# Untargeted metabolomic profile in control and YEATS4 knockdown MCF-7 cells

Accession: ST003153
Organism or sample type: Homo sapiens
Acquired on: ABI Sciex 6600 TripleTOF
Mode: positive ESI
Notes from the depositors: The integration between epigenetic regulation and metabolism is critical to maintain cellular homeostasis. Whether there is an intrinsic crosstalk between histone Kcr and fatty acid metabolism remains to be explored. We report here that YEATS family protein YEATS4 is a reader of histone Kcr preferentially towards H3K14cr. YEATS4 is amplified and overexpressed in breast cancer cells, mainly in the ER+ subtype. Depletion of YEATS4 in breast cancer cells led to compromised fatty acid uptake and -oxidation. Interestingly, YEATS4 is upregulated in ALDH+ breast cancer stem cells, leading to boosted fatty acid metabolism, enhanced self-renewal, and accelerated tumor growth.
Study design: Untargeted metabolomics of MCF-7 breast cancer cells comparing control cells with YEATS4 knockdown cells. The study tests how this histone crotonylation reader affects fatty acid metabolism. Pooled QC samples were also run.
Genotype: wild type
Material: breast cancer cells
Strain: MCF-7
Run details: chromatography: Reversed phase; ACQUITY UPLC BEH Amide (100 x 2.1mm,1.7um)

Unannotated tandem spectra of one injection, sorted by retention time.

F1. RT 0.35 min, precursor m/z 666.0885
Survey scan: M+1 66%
mz=125.0122 int=50 / mz=136.0496 int=50 / mz=150.0807 int=50 / mz=158.1470 int=50 / mz=228.2010 int=50 / mz=294.1920 int=50 / mz=298.7944 int=50 / mz=316.7854 int=50
mz=322.0244 int=50 / mz=514.0289 int=100

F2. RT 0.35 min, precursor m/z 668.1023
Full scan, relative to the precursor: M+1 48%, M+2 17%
mz=156.0515 int=12 / mz=375.0074 int=24 / mz=391.0000 int=32 / mz=496.0318 int=33 / mz=502.0754 int=12 / mz=503.0836 int=20 / mz=511.0521 int=27 / mz=516.0650 int=100
mz=651.1024 int=19 / mz=668.0986 int=92

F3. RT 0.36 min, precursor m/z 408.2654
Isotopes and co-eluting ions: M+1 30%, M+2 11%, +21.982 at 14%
mz=57.0672 int=50 / mz=78.9427 int=50 / mz=81.0619 int=50 / mz=89.0564 int=50 / mz=122.8766 int=50 / mz=136.0545 int=76 / mz=177.0886 int=50 / mz=223.0883 int=76
mz=306.1657 int=76 / mz=390.2185 int=100

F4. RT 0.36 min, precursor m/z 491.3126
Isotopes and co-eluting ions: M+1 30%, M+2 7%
mz=57.0702 int=28 / mz=149.1012 int=26 / mz=205.1638 int=10 / mz=267.0474 int=5 / mz=271.1209 int=4 / mz=323.1100 int=27 / mz=379.1774 int=100 / mz=435.2511 int=66
mz=446.9630 int=5 / mz=491.3074 int=17

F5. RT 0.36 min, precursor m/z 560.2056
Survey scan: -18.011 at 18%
mz=155.9637 int=6 / mz=191.9782 int=6 / mz=226.1868 int=6 / mz=272.9753 int=6 / mz=310.2088 int=100 / mz=312.8580 int=6 / mz=323.1201 int=6 / mz=329.3289 int=6
mz=379.1746 int=10 / mz=435.2423 int=16

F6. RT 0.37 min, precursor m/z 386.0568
mz=136.0655 int=100 / mz=155.0349 int=2

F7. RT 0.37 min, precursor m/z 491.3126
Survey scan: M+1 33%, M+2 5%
mz=57.0713 int=17 / mz=136.0639 int=9 / mz=149.0995 int=21 / mz=205.1658 int=9 / mz=253.3024 int=4 / mz=267.0520 int=9 / mz=323.1126 int=35 / mz=379.1801 int=100
mz=435.2423 int=68 / mz=491.3136 int=14

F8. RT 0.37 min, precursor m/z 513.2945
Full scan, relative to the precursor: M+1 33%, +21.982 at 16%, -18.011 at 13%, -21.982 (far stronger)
mz=130.8750 int=18 / mz=134.9286 int=18 / mz=144.0514 int=18 / mz=289.0359 int=36 / mz=379.1746 int=36 / mz=392.9449 int=36 / mz=423.8828 int=36 / mz=435.2570 int=36
mz=439.7103 int=36 / mz=513.2911 int=100

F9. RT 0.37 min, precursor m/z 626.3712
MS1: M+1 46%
mz=94.0409 int=24 / mz=136.0655 int=100 / mz=161.0593 int=12 / mz=168.8820 int=12 / mz=173.0643 int=12 / mz=180.1725 int=12 / mz=189.2347 int=12 / mz=199.0760 int=12
mz=390.3416 int=24 / mz=507.5316 int=24

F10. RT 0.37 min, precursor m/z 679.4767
mz=138.1802 int=50 / mz=152.0692 int=50 / mz=155.0716 int=50 / mz=184.0795 int=100 / mz=189.0994 int=100 / mz=261.2595 int=100 / mz=455.2070 int=100 / mz=542.2195 int=100
mz=623.4211 int=100 / mz=679.4730 int=100

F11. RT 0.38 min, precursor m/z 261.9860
mz=40.0429 int=50 / mz=71.0602 int=50 / mz=84.9163 int=100 / mz=95.0557 int=50 / mz=106.0633 int=50 / mz=134.0946 int=50 / mz=182.9600 int=50 / mz=185.0722 int=50
mz=213.1700 int=50 / mz=234.0720 int=100

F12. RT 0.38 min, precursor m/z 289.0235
mz=48.9950 int=50 / mz=69.0377 int=50 / mz=81.0693 int=50 / mz=85.0238 int=50 / mz=88.0779 int=100 / mz=103.0496 int=50 / mz=109.0449 int=50 / mz=119.9443 int=50
mz=131.1501 int=50 / mz=209.0611 int=100

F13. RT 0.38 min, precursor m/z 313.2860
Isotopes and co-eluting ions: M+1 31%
mz=54.0257 int=33 / mz=68.0035 int=33 / mz=81.0680 int=33 / mz=91.0571 int=100 / mz=95.0974 int=33 / mz=97.1019 int=33 / mz=136.0737 int=67 / mz=149.0308 int=67
mz=233.1124 int=67 / mz=296.0644 int=67

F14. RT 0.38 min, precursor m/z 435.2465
mz=59.0686 int=50 / mz=65.9391 int=50 / mz=77.8734 int=50 / mz=98.9860 int=50 / mz=124.0733 int=50 / mz=136.0606 int=50 / mz=147.9434 int=50 / mz=154.1210 int=50
mz=337.0709 int=100 / mz=355.0405 int=100

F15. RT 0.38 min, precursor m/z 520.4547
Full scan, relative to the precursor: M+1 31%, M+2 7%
mz=89.0633 int=1 / mz=136.0671 int=2 / mz=251.2042 int=1 / mz=282.0565 int=1 / mz=351.3350 int=8 / mz=377.3652 int=2 / mz=417.3832 int=6 / mz=464.3922 int=2
mz=473.4519 int=35 / mz=520.4513 int=100

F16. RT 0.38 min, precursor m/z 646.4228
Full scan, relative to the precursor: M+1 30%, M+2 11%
mz=379.3334 int=27 / mz=473.4519 int=2 / mz=520.4545 int=6 / mz=548.4485 int=100 / mz=566.4656 int=3

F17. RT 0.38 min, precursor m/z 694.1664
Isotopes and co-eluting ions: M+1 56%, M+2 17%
mz=183.1159 int=2 / mz=186.8757 int=2 / mz=197.8268 int=4 / mz=327.1646 int=4 / mz=379.3361 int=14 / mz=498.0778 int=4 / mz=520.4609 int=4 / mz=548.4551 int=52
mz=606.1691 int=4 / mz=694.1646 int=100

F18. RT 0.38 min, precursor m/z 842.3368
mz=102.9498 int=3 / mz=167.0588 int=3 / mz=360.3351 int=4 / mz=369.3680 int=3 / mz=394.3139 int=3 / mz=473.9719 int=100 / mz=474.9821 int=4 / mz=527.0543 int=3
mz=552.9602 int=3 / mz=694.1942 int=7

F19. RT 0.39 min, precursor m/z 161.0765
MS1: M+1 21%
mz=43.9152 int=50 / mz=64.9849 int=50 / mz=77.0303 int=50 / mz=103.0444 int=50 / mz=105.0656 int=50 / mz=117.0314 int=50 / mz=118.0553 int=50 / mz=119.0360 int=50
mz=131.0366 int=50 / mz=151.0222 int=100

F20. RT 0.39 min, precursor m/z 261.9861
mz=84.0431 int=50 / mz=114.0842 int=50 / mz=120.9128 int=50 / mz=121.1014 int=50 / mz=130.0820 int=50 / mz=132.0739 int=50 / mz=146.1183 int=50 / mz=151.0777 int=50
mz=182.0240 int=100 / mz=191.0699 int=50

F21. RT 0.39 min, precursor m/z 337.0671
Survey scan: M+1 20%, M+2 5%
mz=57.0702 int=1 / mz=67.9606 int=1 / mz=69.0727 int=1 / mz=95.0878 int=2 / mz=137.0657 int=1 / mz=255.0882 int=11 / mz=256.0902 int=2 / mz=257.1033 int=3
mz=273.1007 int=1 / mz=337.0632 int=100

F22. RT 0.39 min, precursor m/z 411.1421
mz=71.0880 int=12 / mz=90.9539 int=24 / mz=121.9395 int=12 / mz=161.0772 int=24 / mz=203.1277 int=12 / mz=255.1016 int=24 / mz=261.0188 int=24 / mz=289.0622 int=36
mz=337.0632 int=100 / mz=411.1389 int=36

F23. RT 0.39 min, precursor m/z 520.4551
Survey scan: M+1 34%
mz=46.0664 int=3 / mz=133.0886 int=3 / mz=136.0671 int=3 / mz=147.0729 int=3 / mz=323.2616 int=3 / mz=351.3350 int=9 / mz=377.3515 int=5 / mz=417.3918 int=6
mz=473.4489 int=42 / mz=520.4545 int=100

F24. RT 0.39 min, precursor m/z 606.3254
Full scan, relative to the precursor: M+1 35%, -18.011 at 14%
mz=351.3323 int=17 / mz=363.3211 int=26 / mz=381.3451 int=26 / mz=417.3832 int=26 / mz=473.4611 int=26 / mz=520.4545 int=75 / mz=561.3062 int=100 / mz=579.3048 int=57
mz=588.3033 int=74 / mz=606.3179 int=62

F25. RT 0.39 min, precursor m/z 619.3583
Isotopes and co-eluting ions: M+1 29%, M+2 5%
mz=57.0713 int=21 / mz=81.0680 int=21 / mz=109.1022 int=21 / mz=147.1172 int=21 / mz=149.1355 int=21 / mz=161.1378 int=32 / mz=251.0016 int=87 / mz=369.3653 int=100
mz=521.4617 int=32 / mz=579.2981 int=32

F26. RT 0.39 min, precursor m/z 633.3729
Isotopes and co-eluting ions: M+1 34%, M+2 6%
mz=127.1162 int=10 / mz=250.9927 int=74 / mz=265.0096 int=42 / mz=365.3410 int=12 / mz=383.3429 int=25 / mz=561.2996 int=20 / mz=579.3082 int=26 / mz=588.3170 int=45
mz=592.3393 int=16 / mz=606.3214 int=100

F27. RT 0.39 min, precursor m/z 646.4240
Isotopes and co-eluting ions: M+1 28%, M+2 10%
mz=170.9870 int=3 / mz=365.3410 int=3 / mz=379.3306 int=38 / mz=383.3347 int=3 / mz=520.4577 int=3 / mz=548.4485 int=100 / mz=555.9053 int=3 / mz=566.4823 int=4
mz=588.3033 int=6 / mz=606.3422 int=4

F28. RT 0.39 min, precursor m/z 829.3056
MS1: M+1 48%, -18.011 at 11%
mz=52.9516 int=10 / mz=104.8536 int=10 / mz=379.3361 int=30 / mz=396.3817 int=20 / mz=548.4485 int=100 / mz=640.5808 int=20 / mz=784.2836 int=57 / mz=802.3015 int=87
mz=811.2791 int=81 / mz=829.2951 int=90

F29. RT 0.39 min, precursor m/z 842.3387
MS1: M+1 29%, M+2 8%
mz=104.0722 int=25 / mz=245.9111 int=25 / mz=254.9109 int=25 / mz=258.1071 int=25 / mz=265.9393 int=25 / mz=273.9095 int=25 / mz=303.9413 int=25 / mz=473.9750 int=100
mz=811.3071 int=50 / mz=829.2789 int=50

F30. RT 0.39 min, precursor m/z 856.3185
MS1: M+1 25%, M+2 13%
mz=55.9788 int=8 / mz=58.9347 int=8 / mz=85.9477 int=8 / mz=99.0685 int=8 / mz=473.9811 int=46 / mz=784.2718 int=23 / mz=811.3111 int=38 / mz=829.3032 int=100
mz=838.3284 int=31 / mz=856.3158 int=63

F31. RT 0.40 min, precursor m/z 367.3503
mz=95.0790 int=100 / mz=107.0788 int=100 / mz=109.0950 int=67 / mz=123.1073 int=67 / mz=133.0924 int=67 / mz=135.1136 int=67 / mz=145.0941 int=67 / mz=147.1086 int=67
mz=149.1250 int=67 / mz=159.1098 int=100

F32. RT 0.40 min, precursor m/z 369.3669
mz=81.0705 int=44 / mz=95.0878 int=62 / mz=107.0902 int=34 / mz=109.1036 int=78 / mz=121.1060 int=33 / mz=135.1213 int=71 / mz=147.1206 int=100 / mz=161.1396 int=56
mz=175.1542 int=34 / mz=369.3653 int=73

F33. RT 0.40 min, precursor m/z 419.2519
mz=57.0702 int=20 / mz=71.0880 int=27 / mz=85.1016 int=25 / mz=123.1156 int=8 / mz=149.0291 int=25 / mz=243.2275 int=8 / mz=251.0550 int=80 / mz=307.1200 int=100
mz=363.1791 int=86 / mz=369.3571 int=12

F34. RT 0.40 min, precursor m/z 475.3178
mz=251.0550 int=8 / mz=307.1200 int=28 / mz=363.1845 int=100 / mz=419.2516 int=8

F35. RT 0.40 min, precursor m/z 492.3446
mz=251.0528 int=3 / mz=307.1200 int=16 / mz=363.1845 int=100 / mz=419.2487 int=54 / mz=475.3191 int=13

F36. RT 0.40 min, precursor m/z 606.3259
mz=132.1030 int=6 / mz=307.1274 int=8 / mz=363.1845 int=100 / mz=381.3177 int=6 / mz=419.2516 int=45 / mz=475.3160 int=17 / mz=561.2996 int=27 / mz=579.3285 int=19
mz=588.3135 int=15 / mz=606.3179 int=22

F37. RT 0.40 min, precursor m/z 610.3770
mz=73.0493 int=3 / mz=136.0655 int=100 / mz=147.0712 int=5 / mz=221.0924 int=11 / mz=267.0175 int=3 / mz=281.0637 int=8 / mz=355.0802 int=45 / mz=371.1203 int=3
mz=401.0034 int=4 / mz=415.0522 int=8

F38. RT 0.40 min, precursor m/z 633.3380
mz=136.0622 int=16 / mz=221.0924 int=16 / mz=250.9993 int=96 / mz=265.0142 int=12 / mz=355.0855 int=20 / mz=383.3457 int=27 / mz=561.2928 int=30 / mz=579.3116 int=28
mz=588.3135 int=53 / mz=606.3248 int=100

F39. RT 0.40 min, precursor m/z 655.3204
mz=58.0619 int=5 / mz=81.0693 int=5 / mz=102.9612 int=5 / mz=127.1130 int=5 / mz=251.0016 int=11 / mz=272.9800 int=100 / mz=561.2829 int=11 / mz=588.3067 int=16
mz=606.3179 int=27 / mz=655.3121 int=42

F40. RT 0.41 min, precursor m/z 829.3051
mz=132.8390 int=15 / mz=136.9801 int=15 / mz=139.9352 int=15 / mz=186.1157 int=15 / mz=272.9707 int=31 / mz=655.3157 int=31 / mz=762.1654 int=31 / mz=784.2915 int=62
mz=802.3055 int=100 / mz=811.3111 int=62

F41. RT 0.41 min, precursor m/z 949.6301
mz=74.9035 int=10 / mz=106.9870 int=10 / mz=123.1593 int=10 / mz=206.2341 int=10 / mz=218.9016 int=10 / mz=234.1586 int=10 / mz=254.3166 int=10 / mz=419.2516 int=31
mz=475.3130 int=100 / mz=908.6422 int=21

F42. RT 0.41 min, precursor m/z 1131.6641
mz=159.1885 int=7 / mz=162.1778 int=7 / mz=172.7964 int=7 / mz=475.3130 int=21 / mz=606.3110 int=100 / mz=607.3115 int=14 / mz=633.3452 int=71 / mz=1033.7086 int=14
mz=1051.6974 int=36 / mz=1128.1809 int=14

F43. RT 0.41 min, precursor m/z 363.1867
mz=57.0662 int=33 / mz=143.8812 int=33 / mz=152.0359 int=33 / mz=207.8363 int=33 / mz=214.0306 int=33 / mz=221.0486 int=33 / mz=235.0729 int=33 / mz=246.2979 int=33
mz=251.0336 int=100 / mz=259.0657 int=33

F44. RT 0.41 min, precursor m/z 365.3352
mz=45.0354 int=50 / mz=67.0542 int=25 / mz=86.1080 int=25 / mz=87.8973 int=25 / mz=89.0633 int=50 / mz=109.1007 int=50 / mz=145.1042 int=75 / mz=147.1206 int=50
mz=309.2640 int=50 / mz=365.3303 int=100

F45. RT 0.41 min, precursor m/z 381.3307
mz=89.0593 int=100 / mz=93.0744 int=67 / mz=95.0891 int=67 / mz=107.0844 int=67 / mz=109.1110 int=67 / mz=111.1136 int=67 / mz=121.1045 int=67 / mz=127.1162 int=67
mz=131.0890 int=67 / mz=159.1211 int=100

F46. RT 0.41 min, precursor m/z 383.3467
mz=69.0680 int=54 / mz=95.0864 int=87 / mz=109.1007 int=54 / mz=127.1162 int=67 / mz=135.1180 int=67 / mz=147.1189 int=54 / mz=159.1265 int=67 / mz=161.1396 int=67
mz=215.1872 int=74 / mz=383.3512 int=100

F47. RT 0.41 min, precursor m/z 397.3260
mz=71.0868 int=33 / mz=75.0240 int=33 / mz=81.0743 int=33 / mz=84.0470 int=33 / mz=89.9648 int=33 / mz=95.0919 int=33 / mz=161.1343 int=100 / mz=253.1973 int=67
mz=383.3457 int=67 / mz=397.3252 int=67

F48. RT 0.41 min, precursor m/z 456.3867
mz=46.9963 int=33 / mz=49.0176 int=33 / mz=64.9794 int=33 / mz=75.0106 int=33 / mz=75.9593 int=33 / mz=83.0860 int=33 / mz=89.0606 int=100 / mz=133.0869 int=67
mz=424.8932 int=67 / mz=438.1439 int=67

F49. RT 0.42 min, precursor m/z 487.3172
mz=57.0724 int=4 / mz=263.0526 int=3 / mz=319.1184 int=11 / mz=375.1843 int=100 / mz=431.2523 int=22

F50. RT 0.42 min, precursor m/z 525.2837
mz=45.0335 int=7 / mz=57.0756 int=7 / mz=80.8846 int=7 / mz=91.0370 int=7 / mz=142.9420 int=28 / mz=143.1000 int=14 / mz=319.1260 int=21 / mz=375.1952 int=100
mz=431.2552 int=21 / mz=487.2258 int=14

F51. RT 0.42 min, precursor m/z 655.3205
mz=42.9512 int=7 / mz=59.9412 int=7 / mz=134.0322 int=7 / mz=142.9454 int=7 / mz=152.8170 int=7 / mz=161.1378 int=7 / mz=181.0583 int=7 / mz=192.8847 int=7
mz=196.0104 int=7 / mz=272.9777 int=100

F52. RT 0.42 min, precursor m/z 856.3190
mz=86.9080 int=7 / mz=96.9178 int=7 / mz=272.9823 int=15 / mz=473.9811 int=30 / mz=655.3049 int=15 / mz=802.2975 int=15 / mz=811.2991 int=37 / mz=829.2951 int=100
mz=838.3122 int=15 / mz=856.3116 int=45

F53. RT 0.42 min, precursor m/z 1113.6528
mz=65.0293 int=25 / mz=72.9557 int=25 / mz=131.8834 int=25 / mz=133.1291 int=25 / mz=158.8093 int=25 / mz=606.3352 int=75 / mz=633.3381 int=50 / mz=811.2711 int=50
mz=856.3116 int=50 / mz=1113.6653 int=100

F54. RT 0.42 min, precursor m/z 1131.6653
mz=195.7803 int=10 / mz=224.1791 int=10 / mz=227.9720 int=10 / mz=276.1447 int=10 / mz=279.0739 int=10 / mz=300.2991 int=10 / mz=606.3214 int=98 / mz=633.3381 int=41
mz=1113.6232 int=31 / mz=1131.6625 int=100

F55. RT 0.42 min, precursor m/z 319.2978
mz=57.0662 int=50 / mz=71.0614 int=50 / mz=89.0578 int=100 / mz=105.0613 int=50 / mz=145.1414 int=50 / mz=157.0356 int=100 / mz=170.0333 int=50 / mz=176.0783 int=50
mz=239.0497 int=50 / mz=316.0930 int=100

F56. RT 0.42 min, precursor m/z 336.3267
mz=45.0363 int=80 / mz=57.0692 int=34 / mz=69.0739 int=20 / mz=71.0880 int=67 / mz=81.0705 int=34 / mz=83.0873 int=20 / mz=85.1016 int=27 / mz=89.0606 int=100
mz=95.0878 int=65 / mz=151.0985 int=27

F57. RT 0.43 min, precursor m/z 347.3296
mz=45.0325 int=100 / mz=57.0586 int=50 / mz=73.0782 int=50 / mz=85.0977 int=50 / mz=88.9095 int=50 / mz=89.0646 int=100 / mz=101.9185 int=50 / mz=150.1395 int=100
mz=151.0812 int=50 / mz=171.0072 int=50

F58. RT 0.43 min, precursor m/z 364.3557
mz=45.0354 int=100 / mz=57.0724 int=25 / mz=89.0606 int=100 / mz=90.0635 int=50 / mz=93.0568 int=25 / mz=94.8823 int=25 / mz=133.0902 int=50 / mz=153.0934 int=50
mz=181.0961 int=50 / mz=189.7744 int=50

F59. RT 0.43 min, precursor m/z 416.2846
mz=45.0344 int=14 / mz=71.0856 int=10 / mz=85.1029 int=31 / mz=89.0620 int=100 / mz=99.1203 int=10 / mz=107.0727 int=14 / mz=133.0886 int=27 / mz=151.0985 int=80
mz=166.0522 int=10 / mz=319.2942 int=24

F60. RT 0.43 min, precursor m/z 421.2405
mz=57.0734 int=4 / mz=71.0880 int=9 / mz=89.0606 int=9 / mz=91.0625 int=4 / mz=120.9901 int=4 / mz=122.0684 int=4 / mz=127.1082 int=4 / mz=129.0550 int=4
mz=151.1019 int=13 / mz=341.2794 int=100

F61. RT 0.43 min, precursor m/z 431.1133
mz=153.0099 int=2 / mz=185.0608 int=4 / mz=197.0665 int=3 / mz=257.1010 int=10 / mz=261.0302 int=75 / mz=319.1184 int=3 / mz=337.0632 int=29 / mz=349.1467 int=3
mz=375.1924 int=2 / mz=431.1093 int=100

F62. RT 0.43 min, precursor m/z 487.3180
mz=57.0713 int=6 / mz=179.0612 int=4 / mz=261.0233 int=17 / mz=263.0526 int=4 / mz=319.1184 int=13 / mz=337.0709 int=6 / mz=375.1870 int=100 / mz=395.1069 int=4
mz=431.1152 int=21 / mz=431.2465 int=25

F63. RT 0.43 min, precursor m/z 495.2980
mz=69.0727 int=12 / mz=97.0631 int=12 / mz=107.0887 int=12 / mz=157.1119 int=18 / mz=159.1194 int=18 / mz=253.2017 int=36 / mz=351.1769 int=100 / mz=375.1952 int=54
mz=415.2841 int=18 / mz=431.2611 int=18

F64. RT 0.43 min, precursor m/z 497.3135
mz=69.0704 int=5 / mz=97.0700 int=8 / mz=115.0816 int=5 / mz=161.1360 int=13 / mz=253.2040 int=8 / mz=255.2229 int=10 / mz=351.1796 int=8 / mz=353.1945 int=100
mz=495.2965 int=10 / mz=497.3128 int=24

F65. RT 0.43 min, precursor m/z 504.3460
mz=89.0620 int=5 / mz=133.0886 int=5 / mz=239.1570 int=5 / mz=251.0550 int=7 / mz=319.1134 int=7 / mz=375.1870 int=90 / mz=378.2038 int=7 / mz=407.3520 int=7
mz=431.2494 int=100 / mz=487.3188 int=38

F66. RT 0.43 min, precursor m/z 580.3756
mz=58.0822 int=12 / mz=89.0606 int=24 / mz=133.0934 int=24 / mz=142.0126 int=12 / mz=375.1897 int=78 / mz=378.1983 int=24 / mz=427.3272 int=49 / mz=431.2494 int=100
mz=483.3929 int=49 / mz=487.3065 int=49

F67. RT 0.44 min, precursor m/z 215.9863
mz=51.9231 int=25 / mz=81.0657 int=25 / mz=82.0238 int=25 / mz=85.0303 int=25 / mz=86.0949 int=25 / mz=90.0299 int=25 / mz=104.0482 int=25 / mz=123.0465 int=25
mz=133.9953 int=100 / mz=169.9619 int=25

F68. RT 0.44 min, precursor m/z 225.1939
mz=43.0176 int=33 / mz=55.0594 int=33 / mz=56.8899 int=33 / mz=67.0565 int=67 / mz=69.0704 int=33 / mz=71.0477 int=33 / mz=79.0598 int=33 / mz=85.0653 int=33
mz=95.0878 int=33 / mz=105.0379 int=100

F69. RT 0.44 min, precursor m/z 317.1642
mz=57.0702 int=64 / mz=58.8959 int=13 / mz=91.0531 int=13 / mz=107.0495 int=26 / mz=119.0885 int=26 / mz=121.0689 int=26 / mz=145.8500 int=26 / mz=147.0814 int=100
mz=149.1012 int=38 / mz=205.0349 int=76

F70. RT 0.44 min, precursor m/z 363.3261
mz=45.0335 int=32 / mz=57.0713 int=32 / mz=71.0868 int=54 / mz=85.1055 int=22 / mz=89.0620 int=100 / mz=123.0548 int=22 / mz=133.0918 int=22 / mz=137.0986 int=22
mz=151.8561 int=22 / mz=251.0639 int=22

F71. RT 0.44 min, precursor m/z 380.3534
mz=45.0354 int=13 / mz=57.0734 int=7 / mz=71.0903 int=10 / mz=73.0673 int=7 / mz=85.1003 int=10 / mz=89.0620 int=100 / mz=99.1147 int=7 / mz=111.1210 int=7
mz=133.0918 int=13 / mz=195.1300 int=10

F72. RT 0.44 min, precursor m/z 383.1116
mz=109.0332 int=3 / mz=153.0030 int=4 / mz=197.0665 int=6 / mz=261.0302 int=100 / mz=273.1054 int=7 / mz=274.1073 int=3 / mz=289.0622 int=16 / mz=302.1431 int=2
mz=355.0749 int=6 / mz=383.1091 int=35

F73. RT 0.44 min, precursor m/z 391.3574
mz=71.0915 int=9 / mz=121.0318 int=6 / mz=149.0274 int=100 / mz=167.0461 int=6 / mz=261.0279 int=51 / mz=271.2227 int=6 / mz=289.0646 int=9 / mz=298.0846 int=6
mz=355.0802 int=6 / mz=383.1118 int=16

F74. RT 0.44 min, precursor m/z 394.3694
mz=42.9945 int=25 / mz=57.0702 int=25 / mz=83.0847 int=25 / mz=89.0606 int=100 / mz=92.9755 int=25 / mz=113.0628 int=25 / mz=120.0243 int=25 / mz=149.0325 int=50
mz=195.1280 int=50 / mz=377.2778 int=50

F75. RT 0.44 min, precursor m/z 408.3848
mz=45.0354 int=100 / mz=57.0745 int=50 / mz=71.0880 int=50 / mz=89.0580 int=100 / mz=90.0581 int=50 / mz=95.0905 int=50 / mz=111.8481 int=50 / mz=133.0902 int=100
mz=195.1260 int=100 / mz=317.9396 int=100

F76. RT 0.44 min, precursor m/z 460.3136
mz=45.0335 int=11 / mz=57.0713 int=7 / mz=71.0868 int=14 / mz=85.1016 int=18 / mz=89.0606 int=100 / mz=133.0902 int=73 / mz=177.1182 int=11 / mz=195.1260 int=53
mz=363.3184 int=65 / mz=404.2266 int=14

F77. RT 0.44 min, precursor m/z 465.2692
mz=44.0431 int=7 / mz=59.0599 int=7 / mz=70.9447 int=7 / mz=75.8895 int=7 / mz=84.9422 int=7 / mz=195.1221 int=13 / mz=344.0422 int=13 / mz=363.3318 int=26
mz=385.3018 int=100 / mz=406.3514 int=13

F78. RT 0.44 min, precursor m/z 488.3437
mz=89.0646 int=100 / mz=133.0950 int=69 / mz=177.1108 int=34 / mz=195.1300 int=51 / mz=375.1843 int=34 / mz=376.1785 int=51 / mz=385.3046 int=69 / mz=391.3585 int=96
mz=415.2154 int=34 / mz=470.0850 int=34

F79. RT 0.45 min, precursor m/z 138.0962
mz=65.0347 int=50 / mz=66.9365 int=50 / mz=67.0481 int=50 / mz=69.0419 int=50 / mz=77.0364 int=50 / mz=78.0288 int=50 / mz=81.9334 int=50 / mz=93.0455 int=50
mz=95.0461 int=100 / mz=96.8591 int=100

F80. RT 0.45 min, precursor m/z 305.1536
mz=81.0731 int=100 / mz=104.9918 int=100 / mz=121.1060 int=100 / mz=123.0376 int=100 / mz=136.0737 int=100 / mz=145.9485 int=100 / mz=167.0352 int=100 / mz=168.9843 int=100
mz=203.7872 int=100 / mz=207.1837 int=100

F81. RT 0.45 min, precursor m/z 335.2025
mz=43.0563 int=32 / mz=55.0552 int=43 / mz=57.0724 int=32 / mz=69.0692 int=93 / mz=71.0607 int=32 / mz=81.0743 int=32 / mz=83.0873 int=100 / mz=95.0878 int=54
mz=107.0858 int=43 / mz=109.1036 int=43

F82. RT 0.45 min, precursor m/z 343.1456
mz=42.0242 int=50 / mz=65.0044 int=50 / mz=71.0844 int=100 / mz=83.0809 int=50 / mz=95.0919 int=50 / mz=97.9401 int=50 / mz=101.0253 int=100 / mz=104.9975 int=50
mz=109.9213 int=50 / mz=125.1024 int=100

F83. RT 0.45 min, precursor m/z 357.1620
mz=58.0780 int=50 / mz=81.0718 int=50 / mz=106.9085 int=50 / mz=107.0495 int=50 / mz=136.0721 int=100 / mz=142.0797 int=50 / mz=179.8633 int=50 / mz=219.8112 int=50
mz=222.0735 int=50 / mz=223.9855 int=100

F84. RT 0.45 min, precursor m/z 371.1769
mz=55.0563 int=21 / mz=57.0692 int=21 / mz=71.0903 int=21 / mz=73.0493 int=21 / mz=83.0527 int=21 / mz=101.0620 int=42 / mz=111.0470 int=42 / mz=129.0598 int=87
mz=262.0324 int=31 / mz=263.0298 int=100

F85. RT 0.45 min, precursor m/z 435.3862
mz=44.0477 int=50 / mz=61.9058 int=50 / mz=71.0856 int=50 / mz=98.9916 int=100 / mz=101.0648 int=50 / mz=111.0411 int=50 / mz=129.0327 int=50 / mz=130.0756 int=50
mz=134.0989 int=50 / mz=151.0829 int=50

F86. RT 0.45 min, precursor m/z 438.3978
mz=45.0373 int=50 / mz=57.0543 int=25 / mz=71.0844 int=50 / mz=89.0646 int=100 / mz=97.1019 int=25 / mz=98.1294 int=25 / mz=133.0902 int=100 / mz=165.1461 int=25
mz=177.1239 int=75 / mz=397.1095 int=50

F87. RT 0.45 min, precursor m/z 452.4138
mz=45.0363 int=16 / mz=45.9139 int=16 / mz=57.0692 int=31 / mz=71.0856 int=31 / mz=85.1068 int=31 / mz=89.0620 int=100 / mz=97.1033 int=47 / mz=133.0902 int=62
mz=177.1164 int=31 / mz=239.1679 int=47

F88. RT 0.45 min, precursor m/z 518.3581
mz=71.0915 int=14 / mz=73.0541 int=14 / mz=89.0593 int=14 / mz=99.1133 int=14 / mz=113.1390 int=14 / mz=133.0902 int=27 / mz=159.0680 int=54 / mz=314.1171 int=27
mz=381.3040 int=100 / mz=421.3721 int=68

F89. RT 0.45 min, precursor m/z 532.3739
mz=55.0208 int=23 / mz=85.1029 int=23 / mz=89.0633 int=46 / mz=113.1360 int=23 / mz=115.0258 int=23 / mz=143.0243 int=100 / mz=239.1570 int=34 / mz=329.2218 int=46
mz=421.3750 int=34 / mz=435.3831 int=77

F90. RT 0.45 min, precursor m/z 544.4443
mz=89.0673 int=33 / mz=101.9384 int=33 / mz=120.9731 int=33 / mz=151.0397 int=33 / mz=155.1644 int=33 / mz=171.0366 int=33 / mz=207.0907 int=33 / mz=252.2946 int=67
mz=435.3831 int=100 / mz=544.4438 int=67

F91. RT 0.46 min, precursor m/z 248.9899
mz=59.0459 int=67 / mz=62.9762 int=100 / mz=98.0591 int=33 / mz=102.9303 int=33 / mz=123.0356 int=33 / mz=129.0239 int=33 / mz=138.9912 int=33 / mz=161.8979 int=29
mz=162.1304 int=29 / mz=169.0233 int=33

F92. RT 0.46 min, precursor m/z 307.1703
mz=55.0563 int=53 / mz=67.0553 int=37 / mz=69.0727 int=100 / mz=71.0512 int=40 / mz=81.0705 int=39 / mz=83.0873 int=73 / mz=93.0704 int=25 / mz=95.0891 int=33
mz=109.1022 int=39 / mz=121.0998 int=34

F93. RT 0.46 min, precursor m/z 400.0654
mz=69.0739 int=21 / mz=93.0717 int=21 / mz=95.0905 int=41 / mz=108.9056 int=21 / mz=109.1066 int=21 / mz=136.0655 int=100 / mz=306.0226 int=31 / mz=331.8944 int=41
mz=358.8986 int=31 / mz=400.0668 int=21

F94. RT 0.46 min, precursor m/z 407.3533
mz=71.0820 int=50 / mz=89.0633 int=100 / mz=96.0288 int=50 / mz=105.9212 int=50 / mz=135.9967 int=50 / mz=147.8186 int=50 / mz=154.0129 int=50 / mz=161.1343 int=50
mz=185.0493 int=50 / mz=192.1671 int=50

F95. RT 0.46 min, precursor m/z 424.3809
mz=45.0316 int=33 / mz=57.0745 int=33 / mz=71.0903 int=16 / mz=73.0686 int=16 / mz=74.9108 int=16 / mz=85.1042 int=33 / mz=89.0646 int=81 / mz=113.1375 int=33
mz=133.0886 int=100 / mz=177.1182 int=49

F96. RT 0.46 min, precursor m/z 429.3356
mz=51.0233 int=100 / mz=58.9282 int=100 / mz=79.8917 int=100 / mz=82.0885 int=100 / mz=90.1208 int=100 / mz=124.8353 int=100 / mz=131.0584 int=100 / mz=155.0314 int=100
mz=156.9463 int=100 / mz=172.1541 int=100

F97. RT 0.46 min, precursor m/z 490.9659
mz=51.9774 int=33 / mz=62.9908 int=33 / mz=82.0071 int=33 / mz=89.0262 int=33 / mz=136.0639 int=33 / mz=159.8453 int=33 / mz=211.2635 int=33 / mz=213.7486 int=33
mz=264.9616 int=100 / mz=429.3341 int=67

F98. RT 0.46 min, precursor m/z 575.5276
mz=51.9936 int=17 / mz=54.9823 int=17 / mz=81.0655 int=17 / mz=88.0516 int=34 / mz=95.0864 int=34 / mz=97.1005 int=17 / mz=101.0719 int=17 / mz=103.0268 int=17
mz=500.0966 int=34 / mz=575.5226 int=100

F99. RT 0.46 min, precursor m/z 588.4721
mz=62.9775 int=33 / mz=121.1045 int=33 / mz=133.0869 int=67 / mz=161.1557 int=33 / mz=177.1164 int=67 / mz=289.2677 int=67 / mz=333.3015 int=67 / mz=377.3269 int=67
mz=571.4402 int=100 / mz=575.5394 int=67

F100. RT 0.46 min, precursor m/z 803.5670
mz=93.0188 int=9 / mz=127.0813 int=9 / mz=233.1768 int=19 / mz=293.2419 int=19 / mz=311.2468 int=19 / mz=522.2676 int=19 / mz=649.5435 int=100 / mz=696.9630 int=19
mz=786.5247 int=19 / mz=803.5639 int=19

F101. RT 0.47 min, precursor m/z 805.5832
mz=130.0580 int=9 / mz=161.1271 int=9 / mz=267.2794 int=18 / mz=311.2468 int=18 / mz=341.3105 int=18 / mz=649.5649 int=26 / mz=651.5651 int=100 / mz=778.1598 int=18
mz=788.5479 int=35 / mz=805.5930 int=18

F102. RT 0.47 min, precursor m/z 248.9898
mz=60.0207 int=25 / mz=62.9762 int=100 / mz=110.9435 int=25 / mz=129.0207 int=25 / mz=136.0512 int=50 / mz=144.0701 int=25 / mz=171.8910 int=50 / mz=240.8827 int=50
mz=243.7287 int=50 / mz=245.1370 int=50

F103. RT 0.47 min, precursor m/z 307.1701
mz=43.0544 int=43 / mz=55.0563 int=58 / mz=57.0713 int=33 / mz=67.0553 int=62 / mz=69.0704 int=100 / mz=81.0718 int=40 / mz=83.0886 int=50 / mz=95.0850 int=43
mz=97.1046 int=38 / mz=107.0844 int=38

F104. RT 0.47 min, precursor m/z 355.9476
mz=45.9015 int=9 / mz=59.0470 int=9 / mz=64.0268 int=9 / mz=81.0718 int=26 / mz=95.0864 int=17 / mz=287.9069 int=100 / mz=314.9171 int=17 / mz=315.9205 int=26
mz=342.9222 int=34 / mz=343.9223 int=17

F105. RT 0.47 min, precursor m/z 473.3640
mz=47.0464 int=8 / mz=68.0487 int=8 / mz=70.9541 int=8 / mz=103.8716 int=8 / mz=133.0853 int=8 / mz=186.1138 int=8 / mz=223.9792 int=17 / mz=419.9482 int=42
mz=446.9689 int=33 / mz=473.3571 int=100

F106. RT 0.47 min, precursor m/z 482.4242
mz=45.0335 int=50 / mz=63.9324 int=50 / mz=89.0580 int=75 / mz=99.0518 int=25 / mz=99.9532 int=25 / mz=107.0960 int=25 / mz=111.1033 int=25 / mz=126.0315 int=25
mz=133.0934 int=50 / mz=473.3571 int=100

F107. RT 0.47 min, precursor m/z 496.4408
mz=45.0354 int=25 / mz=69.0879 int=25 / mz=73.0637 int=25 / mz=86.0963 int=25 / mz=89.0620 int=100 / mz=90.9485 int=25 / mz=103.1267 int=25 / mz=133.0886 int=75
mz=177.1145 int=50 / mz=283.1882 int=50

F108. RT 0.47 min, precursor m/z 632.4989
mz=133.0886 int=80 / mz=177.1182 int=40 / mz=221.1530 int=40 / mz=233.2004 int=40 / mz=261.2345 int=40 / mz=265.1767 int=40 / mz=289.2558 int=60 / mz=333.2990 int=80
mz=615.4777 int=100 / mz=632.5072 int=60

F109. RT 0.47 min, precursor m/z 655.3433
mz=64.0381 int=10 / mz=71.9973 int=10 / mz=91.0558 int=10 / mz=105.0753 int=20 / mz=298.6891 int=20 / mz=521.6126 int=20 / mz=599.2721 int=59 / mz=638.1501 int=20
mz=638.3383 int=20 / mz=655.3373 int=100

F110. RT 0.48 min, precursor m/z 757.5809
mz=133.0950 int=7 / mz=187.0122 int=14 / mz=193.1718 int=14 / mz=281.0519 int=21 / mz=602.5518 int=14 / mz=603.5630 int=100 / mz=655.3373 int=21 / mz=660.5318 int=14
mz=677.5401 int=14 / mz=690.0385 int=14

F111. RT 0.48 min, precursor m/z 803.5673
mz=141.0863 int=12 / mz=149.9467 int=12 / mz=291.3078 int=24 / mz=311.2443 int=35 / mz=339.2910 int=24 / mz=367.2696 int=24 / mz=587.6320 int=24 / mz=603.5699 int=47
mz=649.5435 int=100 / mz=786.5286 int=24

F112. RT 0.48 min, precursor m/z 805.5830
mz=109.1022 int=10 / mz=142.1249 int=15 / mz=199.1534 int=10 / mz=215.1831 int=10 / mz=311.2716 int=10 / mz=313.2509 int=10 / mz=460.2975 int=15 / mz=631.2672 int=10
mz=651.5651 int=100 / mz=788.5597 int=15

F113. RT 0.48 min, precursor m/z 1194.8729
mz=505.2704 int=1 / mz=651.5508 int=2 / mz=675.3835 int=1 / mz=729.3080 int=1 / mz=731.4463 int=2 / mz=785.3860 int=2 / mz=841.4197 int=2 / mz=897.5306 int=3
mz=953.5811 int=3 / mz=1194.8702 int=100

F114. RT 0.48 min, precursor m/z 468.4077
mz=57.0693 int=33 / mz=70.0168 int=33 / mz=76.0161 int=33 / mz=81.0694 int=33 / mz=89.0538 int=100 / mz=113.1345 int=33 / mz=121.9841 int=33 / mz=125.0546 int=33
mz=133.0794 int=100 / mz=345.1469 int=67

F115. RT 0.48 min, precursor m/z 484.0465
mz=90.0275 int=9 / mz=107.0713 int=9 / mz=109.1477 int=9 / mz=111.1196 int=9 / mz=112.9746 int=9 / mz=137.0163 int=17 / mz=138.9942 int=17 / mz=235.0584 int=17
mz=303.0061 int=100 / mz=484.0451 int=35

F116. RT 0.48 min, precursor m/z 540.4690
mz=89.0633 int=100 / mz=117.0939 int=67 / mz=133.0902 int=100 / mz=177.1201 int=100 / mz=285.2922 int=67 / mz=302.0234 int=67 / mz=304.1839 int=67 / mz=327.2078 int=100
mz=520.1692 int=67 / mz=523.4405 int=67

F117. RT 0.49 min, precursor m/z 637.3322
mz=337.0451 int=2 / mz=393.1148 int=2 / mz=469.1409 int=2 / mz=525.1976 int=9 / mz=581.2616 int=91 / mz=602.5449 int=2 / mz=637.3303 int=100

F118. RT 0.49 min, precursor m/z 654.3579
mz=105.0724 int=7 / mz=106.0804 int=2 / mz=115.8805 int=2 / mz=119.0885 int=3 / mz=180.1857 int=2 / mz=215.9259 int=2 / mz=339.3013 int=2 / mz=525.2072 int=4
mz=581.2582 int=39 / mz=637.3268 int=100
